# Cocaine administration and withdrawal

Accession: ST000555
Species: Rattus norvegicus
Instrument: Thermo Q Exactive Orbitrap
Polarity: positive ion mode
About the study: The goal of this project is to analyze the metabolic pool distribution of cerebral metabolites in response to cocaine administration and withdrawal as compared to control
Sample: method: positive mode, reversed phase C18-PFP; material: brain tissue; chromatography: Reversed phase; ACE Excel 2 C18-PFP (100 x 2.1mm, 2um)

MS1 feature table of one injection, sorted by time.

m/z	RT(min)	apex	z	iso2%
271.9	5.25	1.1e5	-	-
87.1	5.26	4.9e5	1	-
198.8	5.30	2.8e5	-	-
290.0	5.30	1.8e5	1	14
200.8	5.30	1.2e5	-	-
206.2	5.31	1.1e5	1	-
450.2	5.36	1.3e7	1	5
433.1	5.36	4.4e6	1	4
455.4	5.36	2.8e6	1	5
492.1	5.36	1.8e5	1	-
533.5	5.36	1.4e5	-	-
254.1	5.36	1.2e5	-	-
236.4	5.36	1.0e5	-	-
102.2	5.40	4.6e5	-	-
101.2	5.40	1.3e5	-	-
394.2	5.45	2.1e5	1	-
399.4	5.45	1.1e5	1	-
272.4	5.45	1.2e5	-	-
522.3	5.46	1.4e7	1	5
527.5	5.46	3.4e6	1	6
505.2	5.46	3.1e6	1	6
564.1	5.46	1.9e5	1	-
281.3	5.46	1.3e5	-	-
280.2	5.46	1.1e5	-	-
264.4	5.46	1.0e5	-	-
370.2	5.47	2.5e5	1	-
375.3	5.47	1.0e5	-	-
346.1	5.50	2.2e5	1	-
396.2	5.53	4.4e5	1	-
401.4	5.53	1.7e5	1	-
594.3	5.55	1.0e7	1	7
599.5	5.55	2.4e6	1	9
577.2	5.55	1.4e6	1	8
576.6	5.55	3.2e5	-	-
320.2	5.55	1.5e5	1	-
480.3	5.55	1.4e5	1	-
636.2	5.55	1.3e5	1	-
308.5	5.55	1.2e5	-	-
317.4	5.55	1.1e5	-	-
325.3	5.55	1.1e5	-	-
372.2	5.55	4.1e5	1	-
377.4	5.55	1.6e5	-	-
343.0	5.62	1.3e5	-	-
671.6	5.63	1.3e6	1	9
649.2	5.63	4.3e5	1	11
344.2	5.63	1.1e5	-	-
666.3	5.64	4.2e6	1	9
353.4	5.64	1.7e5	1	-
348.1	5.65	2.2e5	1	-
374.1	5.67	1.1e6	1	-
734.3	5.67	2.7e5	1	-
337.3	5.67	1.3e5	1	-
379.4	5.68	4.1e5	1	-
738.4	5.72	8.7e5	1	12
378.4	5.73	2.8e5	-	-
743.7	5.73	1.6e5	1	22
632.3	5.80	1.2e5	1	-
844.4	5.80	1.2e5	-	-
810.4	5.82	1.7e5	1	18
414.4	5.82	1.7e5	1	-
608.4	5.83	1.3e5	-	-
688.1	5.83	1.1e5	-	-
371.1	5.83	1.3e5	-	-
610.3	5.84	1.1e5	-	-
391.1	5.85	2.2e5	1	-
370.5	5.85	1.6e5	-	-
413.3	5.85	1.4e5	-	-
369.4	5.85	1.2e5	-	-
381.4	5.86	3.1e5	1	11
738.5	5.86	2.2e5	1	-
375.6	5.86	1.8e5	-	-
167.1	5.86	1.1e5	-	-
621.3	5.86	1.1e5	1	-
376.2	5.86	8.8e5	1	-
388.0	5.86	2.2e5	1	18
359.2	5.86	1.8e5	1	-
739.9	5.86	1.3e5	1	-
609.4	5.86	1.0e5	-	-
417.4	5.93	7.4e5	1	-
802.6	5.93	1.7e5	-	-
603.5	5.93	1.1e5	-	-
806.6	5.94	5.9e6	1	-
810.2	5.94	1.9e6	-	-
619.3	5.94	1.6e5	-	-
826.5	5.94	1.5e5	-	-
410.0	5.94	1.3e5	-	-
818.4	5.94	1.0e5	-	-
805.3	5.95	1.7e7	-	-
811.0	5.95	9.7e6	1	11
395.2	5.95	9.6e6	1	4
807.0	5.95	3.3e6	1	14
620.5	5.95	5.5e5	-	-
621.1	5.95	4.5e5	1	19
454.1	5.95	3.9e5	1	9
410.4	5.95	3.0e5	-	-
495.5	5.95	1.8e5	-	-
801.9	5.95	1.3e5	-	-
265.0	5.95	1.1e5	1	-
411.9	5.95	8.0e5	1	-
453.4	5.95	1.1e5	-	-
